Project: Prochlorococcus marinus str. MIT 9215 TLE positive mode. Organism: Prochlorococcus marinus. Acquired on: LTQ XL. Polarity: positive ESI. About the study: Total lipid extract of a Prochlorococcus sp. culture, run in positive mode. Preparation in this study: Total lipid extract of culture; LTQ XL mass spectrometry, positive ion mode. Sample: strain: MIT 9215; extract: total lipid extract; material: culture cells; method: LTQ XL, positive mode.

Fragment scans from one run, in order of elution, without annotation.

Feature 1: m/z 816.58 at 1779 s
m/e,Int.
518.5201,73
519.5559,43
536.4766,58
567.4616,20
589.5302,36
605.4849,59
729.4954,100
730.4454,50
797.4542,22
798.5471,73

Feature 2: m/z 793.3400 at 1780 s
m/e,Int.
235.2580,28
247.1862,55
291.2748,100
309.1842,62
323.2858,28
397.1021,39
529.2471,28
705.4717,38
749.2713,55
775.2256,50

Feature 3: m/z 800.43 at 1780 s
m/e,Int.
504.3975,73
522.1110,56
573.5649,95
658.4746,54
739.6113,67
740.7358,100
743.2281,45
780.9195,44
782.4948,71
783.4196,43

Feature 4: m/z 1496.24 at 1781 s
m/e,Int.
1236.9771,14
1341.1011,16
1406.0437,63
1438.2073,44
1441.4928,33
1451.7914,15
1463.7051,17
1466.9435,100
1467.7992,52
1477.6416,23

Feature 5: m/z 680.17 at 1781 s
m/e,Int.
467.4175,32
544.2280,13
605.4398,11
620.5122,16
623.3872,19
643.6643,15
661.3039,100
662.4177,25
663.5486,21
678.4627,13

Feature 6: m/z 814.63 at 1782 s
m/e,Int.
314.1511,40
518.3973,96
536.5141,42
540.3021,38
551.4680,35
589.5743,51
729.4999,94
730.5069,34
795.9643,100
796.7021,98

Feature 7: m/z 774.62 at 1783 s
m/e,Int.
478.1479,24
496.4172,12
631.6428,25
632.4713,100
633.3785,14
739.3974,18
745.8101,17
755.3336,25
756.3961,15
757.1797,27

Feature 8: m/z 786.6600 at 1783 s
m/e,Int.
285.2249,36
313.3094,42
314.3057,52
512.2804,48
523.6397,67
524.6135,100
540.3626,44
559.5167,43
561.4849,82
644.4818,72

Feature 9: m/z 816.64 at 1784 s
m/e,Int.
519.3434,53
551.3380,33
589.5282,74
590.4952,51
591.5657,31
605.3851,75
729.4869,88
730.5087,43
797.4821,100
798.4181,78

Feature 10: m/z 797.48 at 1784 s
m/e,Int.
489.3651,33
549.6622,31
571.2109,100
588.4297,17
625.7366,21
718.5533,20
731.6523,12
739.1633,12
740.9120,41
779.5976,48

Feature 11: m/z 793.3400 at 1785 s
m/e,Int.
291.3140,100
299.1265,26
317.3122,25
335.2669,36
343.2326,18
441.1506,22
528.9105,16
667.4007,16
705.1946,35
749.4180,32

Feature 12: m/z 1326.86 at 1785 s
m/e,Int.
1204.9266,100
1205.8954,29
1253.3062,32
1258.0033,22
1266.5754,22
1278.4084,36
1290.7917,30
1291.5061,37
1306.8533,30
1307.8298,25

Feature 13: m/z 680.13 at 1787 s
m/e,Int.
467.3700,29
619.3414,19
620.5967,20
621.6213,13
643.4656,13
648.4374,15
660.6224,20
661.4579,100
662.3916,32
663.4879,15

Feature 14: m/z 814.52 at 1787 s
m/e,Int.
518.3394,55
536.3382,28
541.4502,24
551.5791,61
552.6299,37
557.1989,32
587.5770,40
681.0543,26
729.5626,100
796.4713,100

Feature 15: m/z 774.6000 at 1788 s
m/e,Int.
536.5655,19
549.3495,25
575.6352,17
617.4899,17
632.4706,100
645.4279,18
711.3282,27
755.5549,38
756.4542,37
757.5860,27

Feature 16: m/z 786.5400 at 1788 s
m/e,Int.
285.1717,61
286.3271,41
313.3089,53
314.2261,42
524.4568,100
540.2205,44
559.4313,91
560.3871,39
561.5039,76
644.4334,53

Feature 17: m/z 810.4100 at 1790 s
m/e,Int.
291.2592,10
335.2146,4
353.3090,3
549.3412,5
555.2292,6
705.3383,4
749.4261,16
750.4931,6
793.3453,100

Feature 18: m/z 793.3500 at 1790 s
m/e,Int.
279.0776,14
291.1805,100
307.1832,17
309.0905,15
335.1682,39
352.9580,25
387.2895,19
485.3862,15
705.2955,18
749.3516,20

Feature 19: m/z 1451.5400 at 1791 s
m/e,Int.
853.6414,26
1328.4417,26
1400.5304,100
1417.9421,37
1421.6387,45
1426.0785,45
1427.3058,55
1431.7079,42
1432.6758,57
1433.7269,32

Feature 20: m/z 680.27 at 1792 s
m/e,Int.
544.2304,22
619.3453,21
620.4496,20
623.2834,38
635.4968,22
648.2580,20
661.3802,100
662.4886,74
663.5424,18
678.6352,20

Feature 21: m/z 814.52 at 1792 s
m/e,Int.
313.3284,53
518.5845,85
551.4166,51
589.5865,51
729.4133,85
743.5710,33
778.1213,34
795.6428,75
796.4663,74
797.3380,100

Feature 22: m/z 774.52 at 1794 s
m/e,Int.
478.2943,54
518.5331,52
536.4326,70
632.5455,100
716.3976,41
742.6861,49
755.5773,43
756.6811,51
757.4410,66
760.8758,51

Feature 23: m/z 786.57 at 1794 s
m/e,Int.
285.2978,41
313.2259,45
314.3059,42
512.3066,57
523.5502,53
524.5042,100
559.4034,63
561.5003,40
644.3448,64
768.5728,40

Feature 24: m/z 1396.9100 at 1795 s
m/e,Int.
1153.3269,77
1154.6487,72
1347.7898,70
1352.6367,93
1360.5524,80
1361.4094,63
1363.7263,54
1369.0061,100
1377.9570,91
1378.5698,75

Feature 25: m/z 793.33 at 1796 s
m/e,Int.
247.1793,18
278.9862,21
291.2232,100
317.1935,21
335.1741,27
353.0838,27
397.0739,21
667.4456,22
705.3779,28
749.5075,63

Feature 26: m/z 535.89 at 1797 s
m/e,Int.
281.0517,77
298.8119,9
503.0012,55
518.9353,100

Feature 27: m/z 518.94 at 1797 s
m/e,Int.
281.0691,100
298.8405,12
415.0826,4
503.0569,46

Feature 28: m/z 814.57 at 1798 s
m/e,Int.
313.3329,49
518.5066,38
536.3249,62
551.4969,35
557.4380,34
587.5889,34
589.5033,63
729.5312,62
795.6603,46
796.4547,100

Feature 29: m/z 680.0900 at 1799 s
m/e,Int.
467.4742,56
544.2198,27
619.5130,22
620.4650,26
622.3556,27
623.2944,28
648.1678,37
660.8912,74
661.5012,100
662.4172,67

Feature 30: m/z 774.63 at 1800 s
m/e,Int.
478.4563,46
632.4251,78
633.6522,47
700.6414,51
717.1095,51
729.5336,44
738.2937,74
755.4876,86
756.6328,100
757.5009,94

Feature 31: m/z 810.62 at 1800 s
m/e,Int.
291.3114,10
335.2859,5
397.1858,6
549.4149,7
555.2500,10
616.1929,8
749.3525,6
750.4944,12
793.3391,100
794.4445,19

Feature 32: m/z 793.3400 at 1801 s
m/e,Int.
247.2348,42
265.1183,31
291.2794,100
299.2925,31
335.3438,70
353.2318,39
661.3171,29
667.2948,43
705.4666,65
749.2319,67

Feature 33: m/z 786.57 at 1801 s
m/e,Int.
285.2297,56
313.2686,42
314.2861,55
512.3455,53
524.5303,100
559.3874,87
561.6017,44
644.4935,41
750.4151,27
768.3564,30

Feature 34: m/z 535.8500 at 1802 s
m/e,Int.
281.0447,76
298.7812,10
476.4418,5
492.2228,12
493.2544,3
502.9922,48
506.2071,5
516.8500,8
517.7527,5
518.9086,100

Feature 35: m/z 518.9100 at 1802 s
m/e,Int.
280.9910,100
298.8942,13
415.1591,4
503.0711,52

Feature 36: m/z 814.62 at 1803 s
m/e,Int.
313.2681,44
551.3268,48
552.5562,41
587.5602,31
589.5278,53
627.2952,100
628.2103,48
729.5089,61
796.2269,77
797.4434,55

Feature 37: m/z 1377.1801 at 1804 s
m/e,Int.
1239.9255,27
1274.1206,42
1341.6364,35
1343.0129,56
1348.7090,100
1351.6072,70
1352.4572,60
1353.4539,45
1356.9456,66
1358.6265,52

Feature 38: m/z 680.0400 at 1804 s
m/e,Int.
467.3392,62
542.2894,27
619.2866,21
623.4231,29
643.1310,26
648.2824,17
660.8235,60
661.5442,100
662.4256,32
663.1512,18

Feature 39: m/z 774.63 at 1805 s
m/e,Int.
548.3882,35
565.5090,33
632.3625,44
633.5072,41
711.6712,34
738.2750,63
746.2394,40
755.3320,54
756.5311,100
757.6174,57

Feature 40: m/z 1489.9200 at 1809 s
m/e,Int.
1396.1978,18
1396.8694,22
1410.6962,34
1435.5122,32
1436.2156,18
1455.7639,28
1457.7743,29
1462.2979,100
1463.0931,80
1464.6182,64

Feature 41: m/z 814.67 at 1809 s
m/e,Int.
313.3390,20
540.3361,20
552.4756,21
589.5717,48
627.3102,100
628.2459,46
729.3967,19
795.6465,29
796.4347,28
797.5447,20

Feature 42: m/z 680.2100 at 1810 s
m/e,Int.
467.2820,15
543.2064,13
620.5179,11
623.3416,24
643.4517,14
648.2798,28
661.2925,100
662.4517,50
663.5079,20
678.6559,12

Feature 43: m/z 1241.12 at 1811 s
m/e,Int.
1067.0020,58
1067.7343,100
1068.7466,41
1085.7031,30
1195.9731,25
1196.8395,31
1207.6884,87
1208.7740,23
1221.5397,41
1222.7236,51

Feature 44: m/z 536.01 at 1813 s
m/e,Int.
281.0700,70
298.8443,8
503.0234,42
518.9231,100

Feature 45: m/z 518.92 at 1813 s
m/e,Int.
281.0249,100
298.7117,11
415.1001,4
503.0266,59

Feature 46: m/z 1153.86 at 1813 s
m/e,Int.
940.6425,30
1083.3135,33
1117.6309,56
1120.3699,29
1121.5673,29
1131.5087,44
1134.5706,75
1135.5447,100
1136.6904,29
1144.5836,35

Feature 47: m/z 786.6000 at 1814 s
m/e,Int.
285.3271,33
313.2929,47
511.2989,30
512.3099,38
524.4688,100
540.2839,35
559.4002,79
560.4283,34
614.5164,52
768.4214,29

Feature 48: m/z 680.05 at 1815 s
m/e,Int.
467.4172,38
548.5038,34
620.4438,21
634.3502,19
643.5331,29
648.0297,27
660.8219,35
661.5378,100
662.5108,60
663.5182,16

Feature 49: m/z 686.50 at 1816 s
m/e,Int.
341.0737,13
342.1852,12
429.0472,32
430.0664,39
431.0631,17
455.3554,9
473.2133,100
667.5236,9
668.6057,8
669.4556,8

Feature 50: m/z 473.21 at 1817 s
m/e,Int.
133.0459,24
235.1413,59
279.1920,45
323.2120,58
367.1320,56
371.2406,23
385.1911,36
427.3733,28
429.3303,26
455.2025,100

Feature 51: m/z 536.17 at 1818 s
m/e,Int.
281.0547,68
298.7479,8
492.3022,4
503.0346,51
518.9053,100
520.0217,4

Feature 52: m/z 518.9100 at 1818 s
m/e,Int.
281.0646,100
298.8091,13
415.0724,3
503.0803,55

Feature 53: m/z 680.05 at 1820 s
m/e,Int.
435.4852,13
467.3489,13
548.4860,15
619.3766,9
620.6199,8
623.4019,8
643.2128,8
648.1896,12
661.3560,100
662.4660,28

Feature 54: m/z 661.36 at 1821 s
m/e,Int.
322.3821,22
435.3521,46
548.6281,100
549.5724,63
605.3292,87
606.5331,28
617.2769,24
643.1663,31
643.8864,28
644.5803,31

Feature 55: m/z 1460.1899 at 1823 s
m/e,Int.
1181.3967,16
1397.2461,20
1398.3381,21
1402.1962,16
1413.7440,19
1425.4851,100
1426.9213,18
1427.9438,29
1440.8168,23
1441.7158,29

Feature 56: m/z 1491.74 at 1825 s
m/e,Int.
1396.7020,15
1444.6968,21
1447.5925,30
1452.7046,13
1459.2521,100
1460.0145,32
1469.2316,14
1471.5143,19
1472.5188,15
1489.9401,29

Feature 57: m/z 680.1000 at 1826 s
m/e,Int.
322.3654,8
435.4628,13
467.4542,10
548.4376,24
566.3712,10
620.5415,12
623.3516,8
660.3661,9
661.4915,100
662.5227,43

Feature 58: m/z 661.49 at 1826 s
m/e,Int.
322.2881,19
341.3735,6
434.3569,10
435.3053,23
436.3213,11
548.4156,100
549.4633,33
605.5473,15
633.8354,4
643.1959,11

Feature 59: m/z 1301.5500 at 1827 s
m/e,Int.
1239.9045,53
1245.5216,100
1255.2644,59
1262.6715,71
1263.6373,75
1265.6210,62
1275.1805,52
1281.6823,72
1282.6415,99
1283.5474,58

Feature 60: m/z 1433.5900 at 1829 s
m/e,Int.
1286.1937,33
1317.4252,31
1322.3545,30
1367.3407,51
1378.8391,100
1382.6619,80
1385.0938,73
1404.8615,34
1414.3944,39
1415.7853,34

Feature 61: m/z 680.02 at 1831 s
m/e,Int.
322.2778,11
435.3997,19
467.3904,7
548.4957,32
549.5474,8
620.4897,16
621.4201,8
660.7592,15
661.5685,100
662.6559,54

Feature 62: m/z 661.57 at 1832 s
m/e,Int.
341.4228,12
417.3172,9
435.4364,25
436.4654,10
453.4099,7
548.4244,100
549.4067,30
605.3229,19
606.3593,7
643.2718,16

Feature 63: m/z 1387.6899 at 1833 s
m/e,Int.
1277.2574,44
1327.9193,50
1334.0430,89
1343.8594,64
1361.4863,92
1364.0735,45
1365.3754,46
1367.6118,65
1368.5433,100
1369.4097,61

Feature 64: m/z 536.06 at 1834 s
m/e,Int.
281.0638,72
282.1281,3
298.8224,9
503.0050,48
504.0476,5
518.9310,100
520.0747,4

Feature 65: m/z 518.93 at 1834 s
m/e,Int.
221.0303,4
281.0242,100
298.8315,11
503.0613,55

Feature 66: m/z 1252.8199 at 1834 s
m/e,Int.
972.3954,48
1206.2195,59
1219.5842,58
1220.3568,41
1221.5229,47
1223.3235,51
1232.1879,77
1233.2356,100
1234.1569,71
1234.7683,70

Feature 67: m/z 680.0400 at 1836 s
m/e,Int.
322.2668,9
435.4123,12
467.2845,7
548.4269,33
549.4222,10
620.4830,16
623.3143,6
660.4901,6
661.5506,100
662.5244,40

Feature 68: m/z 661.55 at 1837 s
m/e,Int.
322.3248,19
339.3464,8
434.3465,10
435.4207,53
436.3271,13
547.6648,16
548.4615,100
549.4413,23
605.4525,26
643.3046,19

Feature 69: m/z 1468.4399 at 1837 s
m/e,Int.
1243.9297,45
1361.9497,18
1374.3807,24
1422.0681,100
1431.6227,83
1433.3187,18
1436.8169,74
1443.7631,62
1447.9156,22
1450.1818,31

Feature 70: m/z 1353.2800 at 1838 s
m/e,Int.
1249.3143,41
1251.6460,51
1276.5840,42
1297.9927,44
1308.3733,66
1310.3899,53
1319.4441,78
1322.5635,100
1324.1339,66
1335.5570,50

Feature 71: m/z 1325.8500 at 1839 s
m/e,Int.
1223.7217,24
1269.3577,24
1288.8701,23
1293.3105,33
1294.2146,38
1301.7458,33
1306.7450,21
1307.6899,55
1308.9989,21
1323.9932,100

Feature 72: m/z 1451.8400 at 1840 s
m/e,Int.
1334.1021,68
1365.8420,35
1368.1289,58
1376.4597,42
1396.9406,44
1399.9003,100
1405.7532,86
1421.5277,37
1427.2872,93
1433.5786,48

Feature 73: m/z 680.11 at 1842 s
m/e,Int.
322.2711,11
435.3703,17
548.4936,35
549.4589,10
566.3321,7
620.5142,26
621.5142,7
660.9721,18
661.5893,100
662.6217,47

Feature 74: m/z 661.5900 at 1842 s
m/e,Int.
322.3538,29
434.4070,12
435.3493,61
436.3899,15
452.3862,12
548.4990,100
549.4710,52
565.5322,11
605.3846,15
643.4385,15

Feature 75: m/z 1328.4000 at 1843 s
m/e,Int.
1213.2097,43
1244.2095,42
1256.2090,41
1268.9751,39
1287.5046,61
1289.2233,46
1293.0120,33
1294.2416,34
1308.1749,100
1309.5991,65

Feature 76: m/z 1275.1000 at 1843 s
m/e,Int.
1103.6401,74
1215.6290,100
1216.7374,51
1227.6133,40
1229.8765,57
1230.8315,35
1242.9363,52
1252.7656,42
1254.5464,52
1255.4033,66

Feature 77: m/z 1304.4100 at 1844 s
m/e,Int.
1217.8679,44
1250.2257,46
1252.9238,53
1259.9471,40
1271.2272,77
1275.6205,40
1282.4415,100
1284.5208,83
1285.6401,63
1286.5845,41

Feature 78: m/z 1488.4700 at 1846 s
m/e,Int.
1372.6254,55
1375.7404,51
1409.9053,100
1432.0312,79
1433.5634,81
1434.5900,47
1455.9349,42
1458.4758,75
1467.6597,37
1469.4404,31

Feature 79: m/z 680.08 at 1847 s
m/e,Int.
322.3220,6
435.3842,12
548.4222,30
549.4346,8
566.5215,5
620.6157,15
621.5032,5
643.3002,6
661.4340,100
662.5374,40

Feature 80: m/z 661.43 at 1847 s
m/e,Int.
322.2821,27
434.8010,20
435.4296,37
436.3940,12
452.4509,13
453.5034,7
548.3399,100
549.3809,30
605.3922,31
643.5627,10

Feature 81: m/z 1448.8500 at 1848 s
m/e,Int.
1130.8214,30
1258.8236,30
1389.3707,53
1412.7908,58
1416.6727,100
1418.0273,41
1428.6797,56
1429.7826,45
1430.7142,43
1431.9771,27

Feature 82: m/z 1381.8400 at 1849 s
m/e,Int.
1308.9250,100
1328.9983,58
1337.9603,57
1341.5312,50
1349.8945,53
1350.8823,74
1352.1804,48
1353.3953,74
1362.6323,76
1363.6299,38

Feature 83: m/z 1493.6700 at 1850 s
m/e,Int.
1346.7295,35
1358.0299,36
1365.7515,37
1395.5251,33
1400.1063,78
1457.5243,43
1462.4720,78
1467.5267,100
1470.6327,34
1473.8268,66

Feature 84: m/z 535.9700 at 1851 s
m/e,Int.
281.0612,78
298.8438,8
503.0156,51
517.1050,3
518.9304,100

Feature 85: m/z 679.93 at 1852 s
m/e,Int.
322.2947,7
435.4441,16
467.3358,7
548.4487,29
549.4550,11
620.3583,25
623.4529,6
660.4732,9
661.5173,100
662.5567,33

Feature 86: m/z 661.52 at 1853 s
m/e,Int.
322.3586,29
341.3457,8
435.3809,32
436.4456,12
547.6827,13
548.4792,100
549.4442,22
605.3633,28
606.4426,10
643.4092,18

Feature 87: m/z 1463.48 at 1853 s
m/e,Int.
1298.5115,62
1392.8391,100
1403.2347,33
1407.5768,66
1411.1017,34
1426.9425,44
1431.9348,32
1433.1738,77
1435.7567,41
1444.3737,53

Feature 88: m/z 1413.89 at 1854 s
m/e,Int.
1361.0309,36
1368.6036,23
1376.3508,30
1377.9269,100
1379.5469,25
1380.5107,24
1390.5176,29
1393.8563,24
1394.7701,37
1396.8054,35

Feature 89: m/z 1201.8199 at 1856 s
m/e,Int.
921.5364,82
922.5903,62
1146.9204,46
1156.0565,43
1161.6327,42
1164.6084,52
1165.3281,69
1182.5642,71
1183.7151,100
1185.2319,92

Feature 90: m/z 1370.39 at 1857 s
m/e,Int.
927.5497,100
1295.2520,46
1313.8126,65
1318.6467,70
1330.6248,57
1332.5034,62
1335.8824,68
1336.8442,62
1350.2158,50
1351.3787,80

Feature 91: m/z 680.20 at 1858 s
m/e,Int.
322.1659,10
435.4678,6
548.4695,21
549.4459,11
620.4499,18
623.1516,7
642.6135,7
661.4866,100
662.5087,45
663.3894,13

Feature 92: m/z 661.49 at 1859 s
m/e,Int.
209.2003,19
322.2759,19
435.5321,45
548.5242,100
549.5195,52
550.4476,15
605.4948,57
606.5210,20
643.5639,25
644.4944,22

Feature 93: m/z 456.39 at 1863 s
m/e,Int.
144.0358,100
162.0755,8
200.0489,22
218.1395,5
369.3506,27
370.4019,4
412.4445,52
413.4336,6
437.1927,4

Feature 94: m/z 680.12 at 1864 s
m/e,Int.
435.4776,11
467.4083,14
548.4675,20
549.5583,12
620.5793,19
621.5197,12
623.3068,13
660.8745,24
661.6027,100
662.5488,36

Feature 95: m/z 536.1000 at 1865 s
m/e,Int.
281.0233,68
298.8841,8
502.9985,47
518.8849,100
519.8345,4

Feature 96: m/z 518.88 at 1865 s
m/e,Int.
281.0212,100
298.7945,11
415.0185,4
503.0631,53

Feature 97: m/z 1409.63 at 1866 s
m/e,Int.
1326.4954,26
1349.6306,19
1356.4467,50
1372.2855,26
1375.5994,24
1376.8600,41
1378.1729,100
1379.4564,30
1385.2501,45
1391.5970,22

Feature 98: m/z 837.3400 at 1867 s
m/e,Int.
309.1103,64
317.3335,50
335.1901,50
353.2538,38
441.2892,60
485.1367,24
513.3016,28
749.0491,25
749.7471,28
793.3154,100

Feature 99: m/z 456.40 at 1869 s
m/e,Int.
143.9925,100
145.0308,5
162.0158,11
200.0519,25
218.1593,5
369.3069,33
370.3413,4
412.4235,53
413.3999,9

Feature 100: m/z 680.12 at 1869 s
m/e,Int.
184.1512,14
548.4400,26
549.5204,15
567.3303,14
620.4861,32
621.4881,13
660.9337,48
661.5776,100
662.5106,47
663.4158,14

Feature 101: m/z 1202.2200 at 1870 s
m/e,Int.
922.4021,52
988.0695,100
988.7812,47
1101.4777,49
1123.3315,49
1156.7510,84
1165.6301,77
1182.5266,80
1183.4807,70
1184.4373,83

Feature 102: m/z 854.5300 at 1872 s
m/e,Int.
291.2427,12
309.0754,3
335.1160,5
353.1921,4
711.3137,3
749.2914,5
793.3478,5
837.3286,100
838.3719,14

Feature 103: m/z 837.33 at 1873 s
m/e,Int.
291.3010,100
299.2029,24
319.2260,21
335.1700,37
353.1573,24
397.1051,29
441.3695,21
711.3834,38
749.4858,67
793.4210,54

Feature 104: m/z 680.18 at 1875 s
m/e,Int.
515.6672,9
548.3270,19
593.4825,11
619.1868,18
620.5300,28
643.0807,13
661.3425,100
662.3947,49
663.3470,10
678.6588,12

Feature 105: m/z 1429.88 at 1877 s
m/e,Int.
1185.5527,31
1234.2144,37
1290.7726,29
1392.0760,54
1393.5664,30
1395.6591,100
1404.7412,76
1407.3739,64
1409.8248,75
1410.9801,40

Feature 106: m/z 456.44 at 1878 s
m/e,Int.
144.0309,100
144.9532,5
162.0322,8
200.1584,25
218.2238,4
369.2635,29
370.3959,5
412.3889,45
413.4736,10

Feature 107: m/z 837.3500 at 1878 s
m/e,Int.
289.3385,36
291.1863,100
309.2628,27
335.1574,34
353.2022,37
397.2144,27
441.4655,32
705.4855,28
749.3835,40
793.4142,53

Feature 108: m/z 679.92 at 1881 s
m/e,Int.
183.9395,16
593.4943,19
618.3543,16
619.2657,14
620.4417,29
623.2295,12
648.1868,13
660.2934,20
661.5162,100
662.4800,23

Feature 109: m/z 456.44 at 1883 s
m/e,Int.
144.0098,100
145.0911,5
162.0914,9
200.0552,28
218.1853,4
369.2909,29
370.4118,4
412.4330,51
413.4222,9

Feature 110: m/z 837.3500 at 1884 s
m/e,Int.
247.2405,20
291.2475,100
335.2102,22
397.3036,41
557.2999,23
601.4532,19
617.2137,16
731.2554,16
749.4478,46
793.4487,38

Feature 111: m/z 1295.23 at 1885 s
m/e,Int.
1242.3702,39
1249.4420,49
1251.2517,38
1259.9124,44
1261.8430,47
1263.3865,57
1268.9696,100
1275.4902,49
1276.6506,44
1278.0186,62

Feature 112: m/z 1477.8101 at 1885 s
m/e,Int.
1398.4705,41
1404.9146,67
1428.0906,38
1436.6652,47
1441.4655,54
1443.6256,56
1444.5737,100
1445.5374,52
1458.3129,43
1460.3271,59

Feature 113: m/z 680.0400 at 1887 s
m/e,Int.
184.1684,34
593.5609,16
619.2978,13
620.4935,18
621.4866,19
623.3012,10
642.8443,13
660.4843,19
661.4949,100
662.4699,25

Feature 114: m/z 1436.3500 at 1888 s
m/e,Int.
1292.3875,46
1342.9813,26
1350.8105,30
1367.0837,44
1377.7511,32
1381.2004,100
1395.1110,32
1397.8619,30
1402.4679,68
1418.5616,49

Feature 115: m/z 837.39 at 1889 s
m/e,Int.
291.1985,100
309.2685,27
343.1254,19
441.2878,35
529.2999,57
661.3697,21
705.3111,25
711.2380,35
749.2787,22
793.2571,44

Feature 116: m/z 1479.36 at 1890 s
m/e,Int.
1412.4265,29
1420.6670,31
1428.1964,67
1438.1302,27
1441.8265,100
1446.6536,31
1452.2527,27
1459.2142,37
1460.5028,31
1461.3168,33

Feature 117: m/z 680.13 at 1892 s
m/e,Int.
184.0828,65
593.4431,39
620.6859,37
623.2517,23
635.5223,17
647.9668,17
661.4028,100
662.4548,54
663.4455,19
669.8557,23

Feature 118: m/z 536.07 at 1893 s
m/e,Int.
280.9908,71
298.8025,9
503.0195,50
518.8959,100
